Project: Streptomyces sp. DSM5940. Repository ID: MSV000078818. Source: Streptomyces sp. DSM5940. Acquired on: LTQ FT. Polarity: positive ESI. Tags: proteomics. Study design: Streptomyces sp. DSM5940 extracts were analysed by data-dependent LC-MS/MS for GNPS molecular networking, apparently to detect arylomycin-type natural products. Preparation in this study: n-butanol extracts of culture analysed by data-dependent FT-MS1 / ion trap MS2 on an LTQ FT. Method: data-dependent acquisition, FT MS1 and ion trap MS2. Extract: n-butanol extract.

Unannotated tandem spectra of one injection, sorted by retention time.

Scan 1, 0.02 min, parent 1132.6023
743.6466(9) | 858.6204(18) | 859.5968(7) | 865.5295(4) | 876.6306(18) | 877.6361(7) | 894.6108(100) | 1096.7311(16) | 1097.7327(10) | 1103.6866(9) | 1114.7096(29) | 1115.7542(7)

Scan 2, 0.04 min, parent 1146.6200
743.6495(10) | 749.5530(12) | 858.6167(20) | 876.6100(21) | 877.6312(8) | 890.6708(9) | 891.6119(9) | 894.6228(100) | 908.6439(37) | 1110.8375(19) | 1111.7751(10) | 1117.7668(9) | 1128.8058(37) | 1129.7941(10)

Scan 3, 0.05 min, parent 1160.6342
743.6674(10) | 763.5641(15) | 858.6183(22) | 876.5892(19) | 890.7026(10) | 891.6526(9) | 894.6160(100) | 908.6313(34) | 1124.8329(18) | 1125.7415(11) | 1131.7010(12) | 1141.9543(8) | 1142.8207(41) | 1143.7725(11)

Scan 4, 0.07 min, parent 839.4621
298.3545(61) | 309.3027(8) | 311.2983(6) | 355.3181(14) | 383.3033(47) | 414.3256(100) | 439.4989(21) | 457.2324(25) | 471.2776(7) | 542.3380(13) | 811.7244(5) | 819.6339(7) | 820.7782(16) | 821.6674(87)

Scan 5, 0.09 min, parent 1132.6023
743.6711(9) | 858.6554(12) | 859.6482(12) | 876.6400(16) | 877.6530(14) | 894.6473(100) | 895.6381(44) | 896.6377(13) | 1096.7737(11) | 1097.7366(16) | 1098.7783(9) | 1114.7919(24) | 1115.7604(22) | 1116.7639(10)

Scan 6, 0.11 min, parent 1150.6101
818.5771(53) | 846.5311(38) | 894.6355(19) | 895.6687(30) | 896.6547(67) | 897.6825(18) | 910.6716(33) | 911.9043(16) | 912.6887(100) | 1112.8145(20) | 1113.7932(19) | 1130.7777(49) | 1131.7839(29) | 1132.7898(24)

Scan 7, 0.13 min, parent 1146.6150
749.5884(12) | 858.6688(14) | 876.6350(17) | 877.6635(14) | 894.6421(100) | 895.6534(37) | 896.6508(12) | 908.6677(32) | 909.6693(13) | 1110.7371(12) | 1111.7601(18) | 1128.7723(34) | 1129.7811(27) | 1130.7662(14)

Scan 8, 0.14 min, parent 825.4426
284.3500(34) | 309.3352(11) | 355.2906(12) | 383.2817(39) | 414.2939(71) | 442.7890(7) | 443.4192(17) | 471.4211(8) | 542.3065(11) | 608.5254(7) | 797.6707(7) | 805.6581(19) | 806.7703(38) | 807.6947(100)

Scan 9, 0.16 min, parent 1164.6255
818.5952(29) | 832.6874(14) | 846.5472(19) | 860.6614(20) | 895.6954(18) | 896.6532(37) | 908.6827(13) | 910.6459(17) | 912.6770(24) | 926.6150(100) | 1127.7804(14) | 1144.8260(40) | 1145.8275(25) | 1146.7870(32)

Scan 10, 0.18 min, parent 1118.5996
743.6083(22) | 858.5916(18) | 876.6686(18) | 877.6442(11) | 894.6116(100) | 903.6539(10) | 1073.8347(11) | 1082.7412(60) | 1083.7607(32) | 1089.7815(25) | 1098.7791(16) | 1099.7133(24) | 1100.7761(77) | 1101.7899(27)

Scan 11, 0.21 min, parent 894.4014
580.4545(8) | 590.4044(11) | 660.6216(12) | 661.5084(7) | 679.4431(21) | 743.6240(30) | 795.6049(9) | 858.6127(100) | 859.6144(28) | 865.6354(14) | 874.6588(9) | 875.7719(14) | 876.6154(81) | 877.6141(36)

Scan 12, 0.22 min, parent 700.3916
461.5090(17) | 593.5534(7) | 609.6310(4) | 611.5537(50) | 612.5726(15) | 629.4652(5) | 652.6218(30) | 653.6462(10) | 664.6390(5) | 670.6548(7) | 680.6648(10) | 681.7949(11) | 682.6518(100) | 683.6160(38)

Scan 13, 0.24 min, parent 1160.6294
763.6718(13) | 858.6884(14) | 859.6575(12) | 876.5869(17) | 877.6423(13) | 894.6389(100) | 895.6310(37) | 896.6414(12) | 908.6522(32) | 909.6843(14) | 1125.8031(18) | 1142.7858(37) | 1143.8005(33) | 1144.8140(15)

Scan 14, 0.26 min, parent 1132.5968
860.6869(14) | 878.6678(19) | 879.6460(10) | 894.6968(10) | 895.6669(41) | 896.6649(100) | 897.6780(25) | 898.6693(21) | 1098.7887(23) | 1099.7526(22) | 1105.7711(12) | 1116.7721(46) | 1117.7817(28) | 1118.8024(10)

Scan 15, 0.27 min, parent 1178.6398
832.5862(41) | 846.6621(15) | 860.6177(26) | 874.6371(16) | 908.6532(16) | 909.6746(17) | 910.6683(42) | 912.6641(31) | 926.5804(100) | 940.6927(34) | 1146.7484(22) | 1158.8267(70) | 1159.8281(42) | 1160.8004(46)

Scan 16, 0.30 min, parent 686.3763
331.2923(6) | 447.4547(17) | 579.5100(7) | 595.5522(6) | 597.5034(50) | 598.5645(15) | 638.5571(29) | 639.6343(10) | 650.6137(5) | 656.6575(5) | 666.6352(11) | 667.7072(21) | 668.6193(100) | 669.5972(35)

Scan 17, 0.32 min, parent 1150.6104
608.5115(9) | 818.6378(41) | 819.6744(16) | 823.5804(9) | 846.5948(37) | 847.6160(14) | 898.6565(9) | 912.6414(100) | 913.6339(36) | 914.6345(11) | 926.6375(8) | 933.6003(8) | 1132.7906(17) | 1133.8206(9)

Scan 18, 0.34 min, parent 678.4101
253.2701(11) | 528.5140(9) | 571.5923(15) | 588.6760(21) | 589.5341(100) | 649.6183(8) | 650.5548(10) | 658.7164(16) | 659.7189(39) | 660.6493(54) | 661.5494(26) | 662.4523(8) | 667.9154(10) | 668.8453(9)

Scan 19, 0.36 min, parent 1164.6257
818.6422(27) | 819.6754(11) | 832.6198(14) | 846.5786(23) | 860.5902(17) | 908.6558(9) | 912.6073(27) | 913.6562(10) | 926.6630(100) | 927.6625(38) | 928.6548(12) | 1146.7665(28) | 1147.8163(21) | 1148.8949(11)

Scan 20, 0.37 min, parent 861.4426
564.4695(7) | 813.6753(39) | 814.7048(12) | 815.7057(10) | 825.7025(9) | 831.7469(13) | 832.8090(11) | 833.7223(42) | 834.7235(13) | 841.6583(13) | 842.8573(17) | 843.7089(100) | 844.6750(33) | 859.8049(14)

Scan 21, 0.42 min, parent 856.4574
502.3951(16) | 685.4952(29) | 724.5890(22) | 742.5326(12) | 811.6429(11) | 813.7871(12) | 819.6531(12) | 826.8795(10) | 836.6652(47) | 837.6554(100) | 838.6378(64) | 839.7117(15) | 846.4121(16) | 854.8759(27)

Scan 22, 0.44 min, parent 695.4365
502.4703(18) | 540.4143(13) | 604.6670(14) | 605.5457(29) | 621.6755(19) | 650.6099(26) | 651.6191(19) | 675.5768(36) | 676.5665(71) | 677.5811(100) | 678.6568(67) | 679.7529(14) | 684.8671(30) | 685.8796(22)

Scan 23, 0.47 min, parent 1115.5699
858.5999(25) | 859.6508(9) | 876.5457(39) | 877.6313(13) | 890.6929(5) | 899.7682(8) | 1070.8821(5) | 1078.7880(5) | 1079.7405(6) | 1085.7010(5) | 1096.6920(100) | 1097.7285(40) | 1098.8412(5)

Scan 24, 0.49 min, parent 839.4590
355.3183(15) | 383.3241(45) | 384.3073(15) | 414.3237(100) | 415.3126(33) | 439.5256(26) | 440.4875(9) | 457.2802(33) | 458.3282(9) | 471.3000(8) | 542.4033(11) | 821.6315(82) | 822.6675(63) | 823.6886(9)

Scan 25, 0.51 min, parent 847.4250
564.4902(6) | 799.7058(36) | 800.7394(8) | 801.6948(12) | 811.7117(8) | 817.6188(15) | 818.6194(22) | 819.6841(49) | 820.7090(8) | 827.6664(13) | 828.8024(19) | 829.7003(100) | 830.6849(21) | 845.7751(21)

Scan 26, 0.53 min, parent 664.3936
557.5647(15) | 573.7070(17) | 574.6243(29) | 575.5235(99) | 576.5479(14) | 616.6827(16) | 619.5676(12) | 620.5890(10) | 644.8466(27) | 645.7551(61) | 646.6553(100) | 647.6332(37) | 654.0178(18) | 654.8201(19)

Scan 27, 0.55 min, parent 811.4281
562.6156(34) | 595.4318(30) | 596.5048(17) | 634.5582(73) | 635.4693(17) | 737.7819(18) | 753.7109(22) | 766.5939(47) | 767.5963(26) | 769.6989(23) | 778.6443(26) | 792.0532(38) | 792.6730(100) | 793.6281(81)

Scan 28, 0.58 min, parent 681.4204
411.2960(14) | 482.2506(27) | 499.3772(10) | 527.3511(100) | 590.4822(17) | 591.4945(41) | 592.4950(10) | 593.5601(13) | 651.4788(10) | 661.6208(34) | 662.5991(56) | 663.5592(49) | 664.5753(22) | 670.8384(10)

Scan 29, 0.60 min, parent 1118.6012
743.6671(24) | 876.6907(16) | 877.6481(13) | 894.6401(100) | 895.6466(40) | 903.5712(14) | 1082.8252(42) | 1083.8137(53) | 1084.8070(26) | 1089.7206(22) | 1090.7870(14) | 1100.7740(69) | 1101.8021(64) | 1102.7987(26)

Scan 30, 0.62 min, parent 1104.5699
631.5580(18) | 714.6136(26) | 789.5887(26) | 858.6171(18) | 865.6549(50) | 876.6622(19) | 888.6007(31) | 894.6246(100) | 903.6288(21) | 1068.7686(30) | 1075.8339(18) | 1084.9365(28) | 1085.7534(62) | 1086.7394(69)

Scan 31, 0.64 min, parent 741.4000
567.6068(11) | 568.6011(18) | 621.5820(8) | 622.6197(6) | 649.5894(19) | 650.5437(28) | 651.6515(6) | 652.6926(6) | 667.5817(5) | 668.6421(7) | 696.5727(5) | 704.6185(5) | 722.6188(83) | 723.6165(100)

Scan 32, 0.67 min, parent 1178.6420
511.4303(16) | 777.6219(32) | 778.6118(12) | 890.6213(25) | 891.6420(31) | 908.6752(100) | 909.6902(37) | 922.6968(13) | 936.6190(27) | 1139.7750(15) | 1146.7762(14) | 1156.8405(82) | 1157.8258(61) | 1158.8270(28)

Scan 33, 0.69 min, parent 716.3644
477.4737(11) | 625.6071(30) | 626.5933(12) | 627.5551(41) | 628.5678(13) | 666.6177(16) | 668.6540(30) | 669.6544(11) | 686.6285(26) | 696.6295(93) | 697.7465(61) | 698.6273(100) | 699.5923(43) | 714.7167(16)

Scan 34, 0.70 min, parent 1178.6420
832.6425(34) | 833.6602(14) | 846.5978(14) | 860.6392(26) | 874.6379(13) | 912.5948(27) | 926.6660(100) | 927.6681(38) | 940.6731(39) | 941.7014(15) | 1146.7405(25) | 1147.8081(15) | 1160.8467(39) | 1161.8264(25)

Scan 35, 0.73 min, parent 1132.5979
804.5708(29) | 818.6838(13) | 832.5703(38) | 833.6155(12) | 897.8533(21) | 898.6815(100) | 899.6492(51) | 900.6665(12) | 912.6476(39) | 913.6746(15) | 1100.7781(19) | 1101.7942(13) | 1118.7477(35) | 1119.7970(21)

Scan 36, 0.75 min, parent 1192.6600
846.6355(33) | 874.7123(20) | 926.5602(96) | 940.6443(25) | 1089.6516(19) | 1128.8405(26) | 1129.8369(17) | 1152.0944(17) | 1156.7688(16) | 1160.2134(17) | 1160.9708(49) | 1172.8066(100) | 1173.7476(69) | 1174.8151(58)

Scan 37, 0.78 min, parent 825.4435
309.3410(13) | 355.2943(13) | 383.3063(34) | 384.2733(12) | 414.3020(74) | 415.3124(34) | 425.4824(41) | 426.4970(14) | 443.3170(34) | 444.3621(13) | 542.4083(8) | 807.6510(98) | 808.6208(100) | 809.6379(17)

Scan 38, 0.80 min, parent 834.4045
580.4229(9) | 594.4764(12) | 735.4735(15) | 785.6229(29) | 786.6738(12) | 787.6453(16) | 803.7262(10) | 804.6422(11) | 805.6945(44) | 806.6779(17) | 814.7793(15) | 815.6598(100) | 816.6533(42) | 832.7804(21)

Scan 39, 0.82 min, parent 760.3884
597.5582(10) | 670.6260(20) | 685.6384(10) | 686.6292(10) | 687.6960(15) | 688.6586(15) | 711.6703(9) | 715.6802(20) | 723.5767(10) | 731.6715(11) | 741.5646(100) | 742.6619(45) | 743.6635(10) | 750.1542(23)

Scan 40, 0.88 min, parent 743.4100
388.3085(7) | 510.4286(8) | 569.5793(12) | 650.9259(6) | 651.6182(21) | 652.5804(5) | 653.5881(5) | 654.5732(7) | 669.6696(6) | 689.6455(6) | 707.6456(17) | 724.6198(100) | 725.6077(86) | 726.6024(7)

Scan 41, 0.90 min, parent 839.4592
736.6573(26) | 737.5549(31) | 787.6830(17) | 791.7844(17) | 792.8191(14) | 793.8444(35) | 794.8124(21) | 807.6851(21) | 808.7357(17) | 817.6941(90) | 818.6422(100) | 819.7218(33) | 827.0457(17) | 835.9427(31)

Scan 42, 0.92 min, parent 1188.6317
894.6052(26) | 933.9250(16) | 934.6921(23) | 948.6588(59) | 949.6121(20) | 1150.8174(32) | 1151.8248(27) | 1152.8145(16) | 1154.8157(19) | 1157.7463(16) | 1168.8064(100) | 1169.8337(65) | 1170.7900(52) | 1171.8053(15)

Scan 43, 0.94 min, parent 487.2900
216.2396(18) | 253.2916(13) | 355.3108(100) | 363.4071(14) | 380.6518(10) | 381.3558(44) | 405.4102(6) | 468.4163(15) | 469.4438(18) | 470.4202(30)

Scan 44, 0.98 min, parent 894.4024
580.4933(9) | 590.4124(11) | 660.6542(14) | 661.5693(12) | 679.4828(26) | 743.6310(30) | 744.6316(13) | 858.6115(85) | 859.6293(62) | 860.6268(23) | 865.6396(14) | 876.6221(100) | 877.6066(72) | 878.6067(26)

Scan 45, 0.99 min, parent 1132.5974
858.7042(16) | 859.6917(12) | 876.6116(40) | 877.6251(18) | 890.6416(75) | 891.6315(28) | 892.7013(10) | 913.7524(9) | 1092.7626(10) | 1093.7106(10) | 1094.7466(9) | 1110.7622(100) | 1111.8022(76) | 1112.8436(18)

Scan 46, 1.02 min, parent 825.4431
322.7473(18) | 351.3806(34) | 352.4150(13) | 659.6509(12) | 668.4318(15) | 723.6267(11) | 778.6866(14) | 791.6448(19) | 792.7241(17) | 794.7552(15) | 803.7218(70) | 804.7017(100) | 805.6282(31) | 813.0310(14)

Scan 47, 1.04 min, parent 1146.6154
876.5443(23) | 890.5892(55) | 891.6290(20) | 904.6594(30) | 918.6078(14) | 1106.7056(15) | 1108.7701(16) | 1111.4603(60) | 1112.4583(28) | 1115.8585(12) | 1124.8538(100) | 1125.8308(72) | 1126.8690(30) | 1134.5125(13)

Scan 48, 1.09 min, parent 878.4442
295.2692(14) | 534.5567(11) | 606.5111(23) | 829.6898(27) | 830.6632(13) | 834.7036(15) | 847.6769(37) | 848.6968(21) | 849.7087(20) | 858.6526(56) | 859.6429(100) | 860.6509(58) | 861.6554(23) | 876.7660(14)

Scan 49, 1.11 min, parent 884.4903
629.4469(14) | 700.4446(26) | 783.4751(79) | 784.5354(16) | 838.6906(18) | 839.6793(19) | 841.8191(15) | 852.6398(15) | 855.5673(18) | 864.6523(100) | 865.6255(91) | 866.6483(37) | 867.7483(21) | 873.9683(22)

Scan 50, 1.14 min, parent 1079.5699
589.5385(9) | 608.4383(11) | 690.7039(7) | 805.5763(11) | 818.6097(29) | 823.6101(12) | 841.6270(100) | 846.6567(21) | 1035.7574(7) | 1043.7666(11) | 1052.1055(8) | 1060.6902(15) | 1061.7261(26) | 1077.9392(55)

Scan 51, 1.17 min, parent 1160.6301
890.5929(23) | 917.0071(13) | 917.7797(46) | 918.6471(100) | 919.6052(23) | 932.6199(17) | 1044.7473(16) | 1120.8239(15) | 1121.7362(12) | 1126.5392(11) | 1127.8215(10) | 1138.8715(62) | 1139.8035(53) | 1140.8033(19)

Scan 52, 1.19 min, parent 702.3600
461.5200(16) | 462.5557(5) | 593.5420(6) | 611.5864(50) | 612.5992(18) | 613.6057(7) | 652.6281(29) | 653.6472(11) | 654.6313(5) | 670.6270(6) | 682.6417(100) | 683.6504(41) | 684.6348(20) | 685.5812(6)

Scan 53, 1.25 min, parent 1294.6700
894.5946(17) | 1054.1647(23) | 1054.7712(52) | 1055.7291(31) | 1056.6490(15) | 1132.7366(18) | 1210.6910(24) | 1240.6705(93) | 1256.8362(19) | 1257.7672(16) | 1258.7360(27) | 1274.7687(100) | 1275.7834(78) | 1276.7754(96)

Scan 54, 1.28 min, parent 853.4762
484.4863(11) | 738.6167(14) | 739.7361(12) | 803.6615(12) | 807.8008(14) | 808.6846(14) | 809.7147(15) | 823.7245(19) | 824.6130(12) | 833.6534(82) | 834.6885(100) | 835.7188(37) | 842.9980(29) | 843.8604(20)

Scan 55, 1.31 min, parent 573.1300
315.3921(24) | 356.3548(17) | 404.4388(30) | 452.7269(23) | 459.7416(25) | 466.6948(30) | 484.4753(51) | 528.4701(18) | 544.4643(25) | 554.4822(100) | 555.4961(98) | 556.5190(19) | 563.2714(39) | 564.2151(19)

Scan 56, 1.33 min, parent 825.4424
323.3591(59) | 351.3217(18) | 581.4722(14) | 659.6605(22) | 772.6208(13) | 775.6150(13) | 784.5856(14) | 791.6379(23) | 792.6722(23) | 801.7738(26) | 802.6248(100) | 803.6058(57) | 810.9968(15) | 819.7825(24)

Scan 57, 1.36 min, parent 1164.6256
820.6309(33) | 834.6547(20) | 848.6575(28) | 862.6482(24) | 913.6482(14) | 914.6626(30) | 916.6414(17) | 926.9156(14) | 927.8655(48) | 928.7400(100) | 929.7240(28) | 1130.7369(16) | 1148.9022(75) | 1149.8918(36)

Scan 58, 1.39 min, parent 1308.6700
894.6675(11) | 1054.6990(29) | 1055.7029(14) | 1068.7516(21) | 1069.7352(14) | 1254.8743(22) | 1262.8994(13) | 1270.7312(22) | 1271.8079(19) | 1272.7758(13) | 1274.8781(12) | 1288.7637(100) | 1289.8262(76) | 1290.8364(42)

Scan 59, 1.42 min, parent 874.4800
355.3726(15) | 502.4681(23) | 685.5315(49) | 724.6386(18) | 742.5341(15) | 827.6135(16) | 829.7115(20) | 838.7007(23) | 845.6467(15) | 854.6666(85) | 855.6221(100) | 856.6411(50) | 857.7422(45) | 864.0389(16)

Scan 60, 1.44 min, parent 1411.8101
894.5930(15) | 1171.8077(20) | 1172.7936(15) | 1365.8741(15) | 1366.9250(19) | 1369.1486(15) | 1373.8192(34) | 1374.9519(27) | 1375.9249(21) | 1382.0225(15) | 1391.8639(100) | 1392.8711(97) | 1393.8588(59) | 1394.8611(36)

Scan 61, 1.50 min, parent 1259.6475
743.6299(11) | 1019.6969(14) | 1020.6222(12) | 1021.6750(74) | 1042.6123(11) | 1158.8573(13) | 1166.8296(18) | 1221.7867(17) | 1222.8013(30) | 1223.7893(15) | 1239.8254(81) | 1240.7874(100) | 1241.8225(39) | 1258.0093(27)

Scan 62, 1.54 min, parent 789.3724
716.6335(9) | 744.6522(4) | 770.0992(10) | 770.7209(23) | 771.5764(11) | 779.4229(6) | 787.7753(100)

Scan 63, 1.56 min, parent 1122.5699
743.6643(11) | 745.6500(12) | 878.6387(13) | 895.6682(32) | 896.6342(72) | 897.6219(16) | 905.6544(14) | 1075.7979(15) | 1084.7906(63) | 1085.7682(54) | 1091.6969(32) | 1102.7723(100) | 1103.7529(66) | 1104.7590(13)

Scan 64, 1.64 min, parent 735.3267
635.5850(13) | 643.6075(15) | 645.6343(19) | 660.7315(10) | 661.6340(100) | 662.6523(39) | 688.6364(9) | 689.5841(9) | 690.6100(14) | 698.5356(7) | 706.6757(9) | 716.5267(80) | 717.5411(28) | 725.3079(24)

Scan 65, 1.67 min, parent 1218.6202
1125.7587(22) | 1132.7314(42) | 1158.8005(18) | 1167.8926(21) | 1172.9655(20) | 1175.7936(22) | 1180.7506(24) | 1181.8063(22) | 1182.7990(19) | 1186.7776(25) | 1198.8116(100) | 1199.8145(77) | 1200.7648(74) | 1201.6870(94)

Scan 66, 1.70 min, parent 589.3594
280.3234(100) | 408.2899(25) | 426.4565(10) | 430.4167(40) | 439.4399(35) | 468.8441(24) | 470.1033(10) | 501.3743(10) | 570.4802(42) | 571.5199(58) | 572.5351(11) | 573.8618(9) | 578.9894(20) | 579.7333(28)

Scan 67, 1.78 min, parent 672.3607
433.4681(14) | 451.5093(6) | 581.5353(11) | 583.5353(40) | 584.5585(11) | 601.5538(7) | 624.6014(21) | 625.5744(7) | 636.5986(6) | 652.5891(13) | 653.5660(28) | 654.5918(100) | 655.5699(30) | 670.6594(13)

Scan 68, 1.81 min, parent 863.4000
564.4455(6) | 813.7080(38) | 814.7179(21) | 815.6840(20) | 825.6847(9) | 831.7203(8) | 832.8837(8) | 833.6936(48) | 834.7125(25) | 835.7103(11) | 843.6993(100) | 844.7251(65) | 845.6893(35) | 861.7859(9)

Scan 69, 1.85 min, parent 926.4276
608.5872(18) | 823.6495(24) | 824.6970(14) | 825.5544(19) | 853.8005(26) | 862.7548(33) | 863.6571(19) | 880.7828(30) | 890.5992(16) | 894.4899(14) | 906.6849(100) | 907.6517(75) | 908.6703(45) | 909.7133(18)

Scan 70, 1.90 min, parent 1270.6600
1002.6345(25) | 1016.6714(21) | 1030.7484(31) | 1169.8545(20) | 1225.0763(22) | 1232.8527(25) | 1233.8835(20) | 1240.9045(18) | 1250.8234(100) | 1251.8848(74) | 1252.8059(30) | 1254.9286(24) | 1260.0256(37) | 1269.1370(77)

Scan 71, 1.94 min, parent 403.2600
188.1736(5) | 205.2094(10) | 357.4174(8) | 367.4405(6) | 374.3541(5) | 384.3479(16) | 385.3818(100) | 386.3098(5)

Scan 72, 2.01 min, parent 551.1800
380.3622(46) | 405.3033(14) | 411.3847(18) | 443.3882(81) | 444.3093(16) | 451.4110(25) | 462.3570(63) | 469.4257(28) | 506.4054(22) | 523.4309(21) | 531.6562(34) | 532.6193(52) | 533.4562(100) | 534.4054(43)

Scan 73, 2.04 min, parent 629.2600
479.5408(15) | 584.5199(23) | 585.6543(18) | 593.5118(13) | 596.5050(13) | 600.5380(15) | 610.0377(50) | 610.7314(100) | 611.5937(79) | 612.5317(19) | 619.0135(24) | 620.3837(47) | 621.1023(13) | 627.6261(27)

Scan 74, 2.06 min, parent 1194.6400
775.5094(10) | 846.5996(36) | 874.5841(30) | 908.6353(10) | 926.5983(100) | 927.5876(14) | 940.6420(36) | 954.6477(10) | 1152.0430(12) | 1156.7732(10) | 1160.9491(48) | 1161.9971(17) | 1174.8076(49) | 1175.7915(17)

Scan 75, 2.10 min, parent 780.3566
527.3893(15) | 598.4981(12) | 681.4563(100) | 705.8492(11) | 706.5956(51) | 708.4973(8) | 735.6704(11) | 736.7548(17) | 737.7126(12) | 760.9930(11) | 761.6680(33) | 762.6615(30) | 763.6195(17) | 770.1127(9)

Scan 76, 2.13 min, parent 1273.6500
1021.6692(35) | 1032.6343(16) | 1033.7441(39) | 1034.8175(27) | 1035.7255(24) | 1056.7091(28) | 1116.7405(18) | 1235.8033(22) | 1236.8014(31) | 1237.8401(20) | 1253.7921(100) | 1254.8381(100) | 1255.8181(50) | 1271.9729(42)

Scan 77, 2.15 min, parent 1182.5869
834.6527(44) | 848.6279(20) | 862.6653(35) | 876.5809(27) | 914.6664(24) | 927.6465(42) | 928.6544(93) | 929.6232(17) | 941.6864(18) | 942.6802(50) | 1144.7335(23) | 1148.8365(27) | 1162.8018(100) | 1163.8640(53)

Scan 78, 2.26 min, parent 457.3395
270.2971(11) | 291.2073(25) | 309.3023(8) | 325.2686(9) | 392.3271(10) | 410.4039(10) | 412.4064(15) | 413.5007(8) | 421.4032(11) | 428.4130(13) | 429.4146(8) | 438.4111(52) | 439.4750(100) | 440.3824(24)

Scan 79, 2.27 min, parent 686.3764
445.4785(15) | 528.4241(10) | 529.3473(11) | 593.5334(17) | 594.5374(14) | 595.5519(39) | 596.5554(12) | 636.5817(19) | 637.5682(11) | 664.5479(20) | 665.5504(38) | 666.5822(100) | 667.5699(64) | 683.7307(17)

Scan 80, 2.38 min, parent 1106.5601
743.6273(11) | 858.6183(11) | 866.6587(16) | 876.6411(15) | 877.6141(13) | 889.6708(12) | 894.6340(100) | 895.6309(37) | 1068.7388(22) | 1069.7334(29) | 1075.7089(12) | 1086.7614(56) | 1087.7704(49) | 1088.7621(15)

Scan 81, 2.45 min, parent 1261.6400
743.6387(4) | 870.5846(4) | 894.6722(8) | 1003.7349(4) | 1021.6464(100) | 1022.6825(31) | 1023.6892(5) | 1044.7522(4) | 1223.8644(10) | 1224.7603(9) | 1230.8118(4) | 1241.8309(41) | 1242.8147(27) | 1243.8427(10)

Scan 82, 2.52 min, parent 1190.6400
922.6581(23) | 936.6465(25) | 950.6776(22) | 973.7517(13) | 1089.8079(13) | 1099.6259(11) | 1128.8221(15) | 1152.7548(19) | 1153.7684(20) | 1159.9528(12) | 1160.8564(23) | 1170.7705(100) | 1171.7838(63) | 1172.8359(24)

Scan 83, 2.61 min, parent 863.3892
681.4597(5) | 700.6377(4) | 815.6299(41) | 816.6453(16) | 817.6738(9) | 827.6838(8) | 828.6575(5) | 833.6112(28) | 834.6497(15) | 835.6749(30) | 836.6658(11) | 845.6554(100) | 846.6428(52) | 847.6483(19)

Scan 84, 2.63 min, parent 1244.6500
773.5699(19) | 839.4862(14) | 938.4686(21) | 1004.7709(23) | 1027.7017(17) | 1198.8396(14) | 1201.9993(24) | 1206.8118(20) | 1207.7736(15) | 1211.0227(53) | 1224.7861(100) | 1225.8519(39) | 1226.8673(22) | 1243.0012(90)

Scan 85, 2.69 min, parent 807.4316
307.3190(23) | 337.3782(25) | 707.4458(29) | 708.4678(16) | 761.8596(13) | 771.5542(15) | 777.6628(15) | 778.5598(15) | 779.6538(19) | 787.7845(15) | 788.6542(68) | 789.6407(100) | 790.6324(33) | 797.2551(16)

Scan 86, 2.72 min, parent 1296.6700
894.6791(5) | 1002.6061(8) | 1056.6846(14) | 1057.7366(5) | 1132.7512(11) | 1210.7994(13) | 1222.7023(5) | 1240.7589(79) | 1241.7996(19) | 1258.7216(19) | 1259.7614(10) | 1276.7479(100) | 1277.8203(31) | 1278.8643(8)

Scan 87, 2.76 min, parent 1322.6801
894.6306(11) | 1054.6847(12) | 1082.6708(14) | 1132.7603(9) | 1276.7493(14) | 1284.7726(23) | 1285.7812(18) | 1288.7002(15) | 1289.5376(16) | 1292.8660(11) | 1298.8752(8) | 1302.7899(100) | 1303.8174(48) | 1304.8372(19)

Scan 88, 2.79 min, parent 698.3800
395.4882(15) | 459.5445(10) | 607.5935(11) | 609.5946(29) | 610.5846(11) | 650.6082(16) | 651.6504(8) | 662.5485(8) | 668.5854(7) | 678.6503(23) | 679.6031(36) | 680.6013(100) | 681.6081(38) | 687.9077(7)

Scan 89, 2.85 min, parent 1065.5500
841.5428(6) | 1046.6783(5) | 1047.7559(5) | 1063.9543(100)

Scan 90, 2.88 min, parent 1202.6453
948.6538(21) | 962.6854(25) | 963.6720(17) | 964.6105(27) | 1157.8273(16) | 1164.6960(21) | 1165.7096(24) | 1166.8203(24) | 1168.8678(18) | 1169.8761(20) | 1170.9161(17) | 1182.7745(75) | 1183.7863(80) | 1184.7645(100)

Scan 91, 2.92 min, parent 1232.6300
894.6379(13) | 992.6420(25) | 994.6552(14) | 1021.7941(13) | 1187.8447(13) | 1194.7379(19) | 1195.9023(19) | 1196.7681(15) | 1200.5350(14) | 1201.6155(15) | 1212.8137(100) | 1213.8359(75) | 1214.8022(62) | 1215.7252(35)
